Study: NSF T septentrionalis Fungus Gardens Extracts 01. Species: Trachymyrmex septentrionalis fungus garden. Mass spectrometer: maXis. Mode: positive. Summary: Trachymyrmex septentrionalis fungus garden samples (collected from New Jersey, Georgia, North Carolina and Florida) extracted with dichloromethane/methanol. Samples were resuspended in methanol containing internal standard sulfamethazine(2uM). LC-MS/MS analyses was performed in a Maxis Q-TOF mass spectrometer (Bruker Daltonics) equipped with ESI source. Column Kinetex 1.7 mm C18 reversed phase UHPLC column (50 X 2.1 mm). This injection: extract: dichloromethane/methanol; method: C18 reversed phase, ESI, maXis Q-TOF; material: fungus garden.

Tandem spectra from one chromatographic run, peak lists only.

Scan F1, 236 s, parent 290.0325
peaks = [(275.069,7),(271.061,11),(259.967,15),(249.098,8),(245.080,8),(237.086,8),(227.138,8),(227.111,7),(225.091,100),(214.086,7),(211.117,13),(211.024,8),(208.099,14),(195.079,7),(185.986,8),(185.000,9),(183.992,50),(169.015,8),(166.977,8),(166.022,8),(165.980,17),(164.978,10)]

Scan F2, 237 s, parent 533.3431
peaks = [(507.276,5),(502.195,5),(488.218,8),(487.210,15),(466.703,5),(463.125,11),(388.106,7),(326.215,5),(313.201,24),(312.198,100),(307.091,5),(305.069,13),(301.997,6),(289.094,5),(262.131,11),(249.070,5),(241.096,5),(218.148,6),(216.020,5),(213.093,55),(199.128,5),(177.111,7)]

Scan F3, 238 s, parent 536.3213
peaks = [(534.438,4),(503.109,4),(480.121,4),(463.120,8),(435.169,4),(430.233,4),(422.687,4),(419.228,4),(393.164,4),(371.219,5),(345.112,5),(327.209,4),(314.203,4),(313.199,38),(312.196,100),(308.113,5),(305.066,4),(275.191,5),(240.115,7),(218.101,5),(214.096,11),(213.093,45)]

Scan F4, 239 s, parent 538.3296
peaks = [(523.255,19),(503.042,20),(502.244,25),(463.198,21),(442.948,19),(415.289,18),(415.259,24),(403.059,18),(387.261,22),(374.107,21),(313.207,31),(312.198,100),(309.040,16),(295.074,16),(275.116,20),(267.938,19),(264.940,17),(239.151,23),(213.092,66),(202.114,16),(175.987,20),(170.071,21)]

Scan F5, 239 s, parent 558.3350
peaks = [(556.385,35),(536.285,27),(525.288,25),(507.279,56),(461.173,27),(403.090,28),(375.204,29),(343.187,34),(337.193,28),(337.107,44),(327.202,46),(315.187,30),(309.140,25),(270.148,37),(265.088,29),(239.149,65),(227.143,28),(221.136,100),(177.109,28),(175.111,26)]

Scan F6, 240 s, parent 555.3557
peaks = [(552.481,68),(535.101,48),(523.261,72),(520.952,47),(463.261,64),(460.242,57),(436.242,66),(433.954,64),(420.193,88),(416.241,64),(331.091,51),(312.196,84),(309.191,69),(307.159,52),(304.151,56),(303.148,47),(283.113,65),(265.164,100),(249.900,60),(228.140,53),(221.145,88),(213.093,76)]

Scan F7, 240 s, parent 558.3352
peaks = [(545.824,62),(481.270,55),(479.248,46),(463.260,78),(460.272,53),(441.115,57),(437.068,48),(421.236,44),(406.908,44),(406.200,74),(375.160,58),(373.139,100),(361.140,56),(343.147,54),(337.120,44),(333.018,46),(331.175,64),(312.204,44),(284.139,74),(273.111,49),(270.145,54),(177.113,55)]

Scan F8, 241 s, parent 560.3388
peaks = [(557.314,47),(479.246,53),(461.175,52),(452.983,43),(431.166,46),(429.468,55),(406.211,70),(374.146,49),(343.138,62),(337.104,59),(328.067,64),(327.199,50),(297.140,47),(292.878,43),(271.121,47),(270.147,60),(268.967,50),(258.971,45),(221.137,43),(195.104,44),(178.113,53),(177.118,100)]

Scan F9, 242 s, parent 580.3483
peaks = [(568.309,31),(557.310,28),(554.361,30),(464.148,38),(437.168,57),(435.226,68),(392.198,36),(391.213,35),(376.198,45),(375.203,28),(357.197,29),(353.221,44),(327.216,41),(326.211,95),(311.192,30),(309.194,100),(273.063,29),(243.127,38),(229.132,28),(199.130,40),(188.104,38),(178.112,41)]

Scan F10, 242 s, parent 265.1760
peaks = [(262.127,18),(248.078,20),(246.139,18),(240.104,16),(239.100,23),(237.092,66),(227.102,23),(226.098,19),(225.092,100),(223.078,17),(219.020,16),(218.157,23),(213.141,24),(209.086,17),(208.130,18),(207.083,18),(204.081,49),(195.085,30),(191.069,22),(189.077,18),(184.089,16),(175.030,18)]

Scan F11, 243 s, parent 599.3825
peaks = [(521.225,19),(461.287,21),(442.869,17),(404.204,19),(395.137,20),(391.202,21),(375.197,20),(371.242,21),(369.165,17),(349.187,20),(327.209,21),(267.182,27),(265.174,20),(252.972,17),(243.148,19),(221.145,18),(203.067,29),(199.129,28),(199.093,17),(188.101,36),(177.111,100),(173.079,19)]

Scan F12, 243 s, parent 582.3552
peaks = [(536.307,69),(535.329,61),(480.958,60),(457.043,75),(438.176,62),(437.174,90),(433.124,73),(432.005,65),(431.243,78),(430.243,100),(428.080,62),(424.247,64),(376.198,63),(351.927,72),(321.173,60),(307.186,69),(298.975,67),(294.101,72),(255.056,86),(241.099,62),(221.142,99),(177.110,72)]
